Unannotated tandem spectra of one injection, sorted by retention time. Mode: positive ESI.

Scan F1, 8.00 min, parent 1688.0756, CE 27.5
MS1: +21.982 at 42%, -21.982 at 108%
mass/charge;INTENSITY
146.9821;729
184.0743;829
228.0949;186
281.5738;185
621.4883;1000
622.4924;662
645.4862;228
745.4863;324
804.5618;330
1104.9791;231

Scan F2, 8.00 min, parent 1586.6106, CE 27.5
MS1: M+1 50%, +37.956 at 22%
mass/charge;INTENSITY
146.9822;414
184.0738;77
198.0898;43
263.2366;17
465.2393;43
502.3308;18
524.3159;11
599.5062;196
600.5049;28
619.4758;18
620.4754;23
621.4873;1000
622.4907;123
623.4944;10
745.4808;417
746.4833;51
804.5536;330
805.5571;58

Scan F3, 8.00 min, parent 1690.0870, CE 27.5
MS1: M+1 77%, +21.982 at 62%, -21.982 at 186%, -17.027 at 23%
mass/charge;INTENSITY
145.3040;39
146.9823;524
184.0739;278
190.9758;48
194.7411;49
200.7029;53
231.0773;66
259.3976;57
377.9478;64
562.3638;71
599.5023;216
621.4874;1000
622.4872;425
745.4801;472
746.4893;176
773.0006;88
804.5523;310
805.5571;196
870.0817;69
1392.4580;95

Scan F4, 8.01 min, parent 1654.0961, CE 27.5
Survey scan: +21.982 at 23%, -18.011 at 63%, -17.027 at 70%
mass/charge;INTENSITY
146.9813;417
146.9918;88
184.0738;275
205.6369;94
282.3197;97
315.7554;119
351.9417;105
385.3223;134
502.3315;211
507.8582;216
599.5096;170
610.3798;134
621.4873;1000
622.4918;446
713.4265;175
719.0528;133
745.4842;316
804.5547;358
805.5570;374
925.3948;192
1193.8674;151

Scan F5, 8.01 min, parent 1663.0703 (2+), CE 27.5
mass/charge;INTENSITY
256.4676;59
263.6381;53
595.4732;135
599.5031;110
621.4866;1000
622.4903;222
623.4938;66
645.4829;65
719.4581;80
745.4821;568
746.4856;158
778.5399;207
804.5538;685
805.5616;165
806.5595;97
1143.4894;76
1836.5369;83
2743.8123;87

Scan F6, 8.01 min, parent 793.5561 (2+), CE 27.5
mass/charge;INTENSITY
144.5632;39
168.2764;40
184.0738;1000
185.0779;138
187.4468;56
197.0639;53
438.9703;63
451.5066;63
1056.1154;80
1404.2778;99

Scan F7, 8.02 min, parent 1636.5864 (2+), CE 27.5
mass/charge;INTENSITY
270.9872;77
310.7665;83
400.9823;83
596.4788;192
599.4991;179
600.5052;132
621.4858;1000
622.4940;238
671.5042;189
745.4784;556
746.4864;275
778.5466;238
804.5563;688
805.5577;276
806.5632;117
1024.0804;132
1356.0341;126
2910.7158;136

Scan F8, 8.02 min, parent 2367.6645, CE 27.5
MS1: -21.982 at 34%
mass/charge;INTENSITY
200.3826;131
213.8636;116
240.0260;113
254.5132;145
273.1110;127
347.4391;175
599.5048;245
621.4858;1000
622.4929;246
745.4844;511
804.5530;491
815.4332;207

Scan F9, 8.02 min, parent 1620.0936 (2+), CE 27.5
mass/charge;INTENSITY
255.0810;187
257.9344;216
342.4267;271
621.4910;1000
745.4789;860
804.5544;431
805.5669;345
1212.2291;331
2083.5095;333

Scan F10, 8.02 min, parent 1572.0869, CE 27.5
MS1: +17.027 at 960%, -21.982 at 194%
mass/charge;INTENSITY
141.0578;149
146.9819;712
184.0745;557
196.0986;223
515.9907;262
607.4720;867
621.4890;1000
745.4824;450
790.5345;431
804.5541;604
940.7504;303
1139.8899;297
1455.1763;300

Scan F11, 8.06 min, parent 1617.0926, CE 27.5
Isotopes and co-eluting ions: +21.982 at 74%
mass/charge;INTENSITY
124.9997;33
144.7311;15
146.9815;22
153.9814;14
184.0739;1000
185.0769;52
355.6470;20
621.4879;45
714.0882;24
730.0983;24
1528.0150;34

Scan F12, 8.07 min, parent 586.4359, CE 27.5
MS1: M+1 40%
mass/charge;INTENSITY
58.9015;21
58.9304;20
91.9490;143
91.9552;54
93.9207;26
133.9367;25
286.7807;29
360.0471;26
362.1896;38
407.4994;27
418.2505;169
474.3150;1000
530.3776;304
586.4401;48

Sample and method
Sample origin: Mus musculus
Mass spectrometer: Thermo Q Exactive Orbitrap
Study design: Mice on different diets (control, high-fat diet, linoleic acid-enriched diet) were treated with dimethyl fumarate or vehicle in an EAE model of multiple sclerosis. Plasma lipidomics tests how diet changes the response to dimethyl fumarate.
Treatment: dimethyl fumarate
Material: blood plasma
Medium: control diet
Sample: chromatography: Reversed phase; Thermo Acclaim C30 (150 x 2.1mm,3um); diet: ctrl
Data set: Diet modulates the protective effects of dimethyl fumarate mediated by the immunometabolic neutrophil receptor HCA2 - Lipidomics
